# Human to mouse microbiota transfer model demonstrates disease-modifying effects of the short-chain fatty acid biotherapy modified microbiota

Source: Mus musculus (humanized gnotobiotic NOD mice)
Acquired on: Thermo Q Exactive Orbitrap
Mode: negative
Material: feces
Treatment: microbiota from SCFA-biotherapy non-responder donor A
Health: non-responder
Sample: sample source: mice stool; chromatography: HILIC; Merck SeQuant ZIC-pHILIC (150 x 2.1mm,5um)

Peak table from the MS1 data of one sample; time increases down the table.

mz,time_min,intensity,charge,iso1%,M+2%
106.0409,0.66,1.9e6,1,5,-
109.0406,0.66,3.4e5,-,-,-
107.0361,0.66,3.1e5,-,-,-
145.0516,0.66,2.3e5,-,-,-
106.0409,0.80,1.6e6,1,5,-
107.0361,0.80,3.0e5,-,-,-
106.0409,1.40,2.1e6,1,6,-
109.0406,1.40,4.5e5,-,-,-
107.0361,1.40,3.9e5,-,-,-
132.0566,1.40,2.9e5,-,-,-
145.0516,1.40,2.7e5,-,-,-
109.0406,2.02,8.4e5,-,-,-
107.0361,2.02,6.2e5,-,-,-
132.0566,2.02,4.4e5,-,-,-
145.0517,2.02,4.3e5,-,-,-
136.0515,2.02,4.0e5,-,-,-
163.0623,2.02,3.7e5,-,-,-
91.0301,2.02,3.5e5,-,-,-
148.0516,2.02,3.2e5,-,-,-
92.0253,2.02,2.7e5,-,-,-
120.0566,2.02,2.7e5,-,-,-
111.0563,2.02,2.5e5,-,-,-
123.0563,2.02,2.5e5,-,-,-
121.0518,2.02,2.3e5,-,-,-
130.0409,2.02,2.3e5,-,-,-
150.0672,2.02,2.3e5,-,-,-
131.0357,2.02,2.3e5,-,-,-
107.0361,2.17,2.7e5,-,-,-
96.9697,2.47,2.3e5,-,-,-
96.9696,2.59,2.3e5,-,-,-
487.3053,2.92,8.3e5,1,28,31
713.4736,2.92,2.8e5,1,38,41
96.9697,3.03,3.1e5,-,-,-
819.5156,3.05,3.0e5,-,-,-
778.5250,3.07,2.4e5,-,-,-
865.5008,3.08,2.0e6,1,62,27
817.5032,3.08,7.7e5,-,-,-
387.1557,3.08,2.9e5,-,-,-
780.5412,3.08,2.4e5,-,-,-
550.4545,3.08,2.3e5,-,-,-
666.0588,3.10,8.6e5,1,48,-
714.5081,3.10,7.9e5,1,45,-
576.4707,3.10,6.5e5,-,-,-
449.2477,3.10,3.3e5,-,-,-
293.2121,3.10,2.3e5,-,-,-
577.4826,3.11,6.1e5,-,-,-
924.5087,3.11,3.7e5,-,-,-
752.5122,3.11,3.1e5,-,-,-
738.5067,3.13,1.8e6,-,-,-
616.4610,3.13,1.5e6,1,40,-
740.5177,3.13,6.3e5,-,-,-
549.4514,3.13,6.1e5,-,-,-
590.4491,3.13,5.9e5,-,-,-
587.4316,3.13,5.4e5,-,-,-
473.2789,3.13,2.9e5,-,-,-
631.4943,3.14,9.2e5,1,50,-
639.4975,3.14,8.3e5,-,-,-
776.5125,3.14,7.6e5,-,-,-
816.4988,3.14,7.3e5,-,-,-
571.4361,3.14,6.9e5,1,50,-
565.3136,3.14,3.7e5,-,-,-
528.3069,3.14,3.4e5,-,-,-
591.4622,3.16,2.4e6,-,-,-
575.4651,3.16,1.8e6,-,-,-
489.2759,3.16,1.5e6,1,37,-
660.3563,3.16,7.8e5,-,-,-
588.4685,3.16,5.3e5,-,-,-
573.4517,3.17,2.1e6,-,-,-
595.4919,3.17,1.4e6,-,-,-
538.3209,3.17,1.1e6,-,-,-
338.3145,3.17,6.1e5,-,-,-
481.3319,3.17,6.0e5,-,-,-
548.3047,3.17,4.7e5,-,-,-
463.2883,3.19,1.5e6,1,36,-
589.4448,3.19,1.5e6,-,-,-
541.3193,3.19,8.0e5,-,-,-
445.3319,3.20,1.8e6,-,-,-
582.3459,3.20,1.0e6,-,-,-
355.2647,3.20,9.1e5,-,-,-
496.3136,3.20,6.5e5,-,-,-
106.0409,3.22,1.6e6,-,-,-
525.3243,3.22,1.4e6,-,-,-
496.2785,3.22,1.2e6,-,-,-
568.4657,3.23,1.4e6,-,-,-
461.3622,3.25,1.9e6,-,-,-
339.1999,3.25,1.5e6,-,-,-
475.3425,3.26,1.7e6,-,-,-
524.3001,3.69,2.5e6,-,-,-
262.1409,3.70,2.5e6,-,-,-
445.3319,3.75,2.5e6,-,-,-
275.2020,3.78,2.4e6,-,-,-
537.4872,3.78,2.3e6,-,-,-
239.2018,3.78,1.9e6,-,-,-
306.1789,3.81,2.4e6,-,-,-
277.2485,3.84,2.4e6,-,-,-
637.5379,3.84,2.2e6,-,-,-
359.2222,3.84,2.0e6,-,-,-
299.2228,3.85,1.8e6,-,-,-
431.3163,3.87,2.5e6,-,-,-
685.3625,3.91,2.4e6,-,-,-
225.1855,3.91,1.8e6,-,-,-
353.2334,3.91,1.6e6,-,-,-
260.1704,3.93,1.6e6,-,-,-
94.9804,3.93,1.6e6,-,-,-
373.2377,3.94,2.5e6,-,-,-
179.5927,3.94,2.2e6,-,-,-
810.4712,3.94,2.0e6,-,-,-
265.1476,3.96,2.5e6,-,-,-
188.1016,3.96,2.5e6,-,-,-
513.2875,3.96,2.2e6,-,-,-
436.2811,3.96,1.7e6,-,-,-
285.2432,3.97,2.4e6,-,-,-
319.2209,3.97,2.2e6,-,-,-
279.1649,3.97,1.9e6,-,-,-
227.1287,3.99,2.2e6,-,-,-
459.3122,3.99,1.9e6,-,-,-
356.2888,4.00,2.0e6,-,-,-
463.3419,4.00,1.4e6,-,-,-
477.3575,4.03,2.0e6,-,-,-
256.1405,4.03,1.4e6,-,-,-
397.2590,4.05,2.4e6,-,-,-
441.1944,4.05,2.3e6,-,-,-
390.2025,4.05,2.1e6,-,-,-
275.2015,4.06,2.3e6,-,-,-
235.0430,4.06,1.5e6,-,-,-
239.2016,4.08,2.3e6,-,-,-
580.3255,4.09,2.5e6,-,-,-
361.1801,4.09,2.3e6,-,-,-
335.2214,4.09,2.0e6,-,-,-
376.1877,4.09,1.8e6,-,-,-
197.1181,4.11,2.0e6,-,-,-
357.2640,4.11,1.9e6,-,-,-
239.1652,4.11,1.8e6,-,-,-
447.3465,4.12,2.1e6,-,-,-
311.1684,4.12,2.1e6,-,-,-
403.2480,4.12,1.6e6,-,-,-
374.1719,4.14,2.0e6,-,-,-
325.1838,4.14,1.8e6,-,-,-
353.2336,4.15,2.1e6,-,-,-
335.1854,4.15,1.8e6,-,-,-
359.2801,4.17,2.3e6,-,-,-
486.2245,4.17,1.9e6,-,-,-
365.1963,4.17,1.9e6,-,-,-
265.1470,4.17,1.7e6,-,-,-
375.2170,4.18,1.5e6,-,-,-
539.3581,4.20,1.8e6,-,-,-
322.7457,4.20,1.6e6,-,-,-
475.3415,4.21,2.4e6,-,-,-
459.3113,4.21,2.3e6,-,-,-
307.1914,4.21,1.5e6,-,-,-
571.2884,4.23,1.9e6,-,-,-
405.1917,4.23,1.6e6,-,-,-
557.3299,4.23,1.6e6,-,-,-
410.2275,4.24,1.9e6,-,-,-
387.2371,4.24,1.9e6,-,-,-
242.1761,4.24,1.7e6,-,-,-
328.2195,4.24,1.7e6,-,-,-
619.4213,4.24,1.5e6,-,-,-
401.2534,4.26,1.8e6,-,-,-
516.2864,4.27,2.2e6,-,-,-
311.2955,4.27,1.8e6,-,-,-
439.1817,4.27,1.7e6,-,-,-
445.1996,4.29,2.5e6,-,-,-
463.3415,4.29,1.8e6,-,-,-
311.1679,4.29,1.6e6,-,-,-
563.2693,4.29,1.5e6,-,-,-
596.3546,4.29,1.5e6,-,-,-
473.3296,4.29,1.4e6,-,-,-
279.1646,4.29,1.2e6,-,-,-
276.1206,4.30,1.3e6,-,-,-
374.1722,4.32,1.8e6,-,-,-
649.3467,4.32,1.6e6,-,-,-
246.1546,4.32,1.6e6,-,-,-
179.5928,4.32,1.4e6,-,-,-
541.2660,4.32,1.2e6,-,-,-
456.2607,4.33,2.2e6,-,-,-
461.3265,4.33,1.8e6,-,-,-
425.2508,4.33,1.6e6,-,-,-
351.2174,4.35,2.2e6,-,-,-
324.2175,4.35,2.1e6,-,-,-
188.1014,4.35,2.0e6,-,-,-
256.1400,4.35,1.5e6,-,-,-
351.2537,4.35,1.3e6,-,-,-
259.1812,4.35,1.1e6,-,-,-
579.2658,4.36,2.3e6,-,-,-
354.2731,4.36,2.3e6,-,-,-
235.1703,4.36,1.9e6,-,-,-
851.4763,4.36,1.7e6,-,-,-
285.2067,4.36,1.5e6,-,-,-
371.2436,4.39,1.7e6,-,-,-
295.1554,4.41,2.4e6,-,-,-
199.1157,4.41,2.3e6,-,-,-
487.3061,4.41,2.1e6,-,-,-
459.3754,4.41,2.1e6,-,-,-
445.3316,4.41,1.3e6,-,-,-
195.1028,4.41,1.1e6,-,-,-
278.1815,4.42,1.6e6,-,-,-
442.2813,4.42,1.4e6,-,-,-
220.6366,4.42,1.1e6,-,-,-
332.2522,4.44,1.9e6,-,-,-
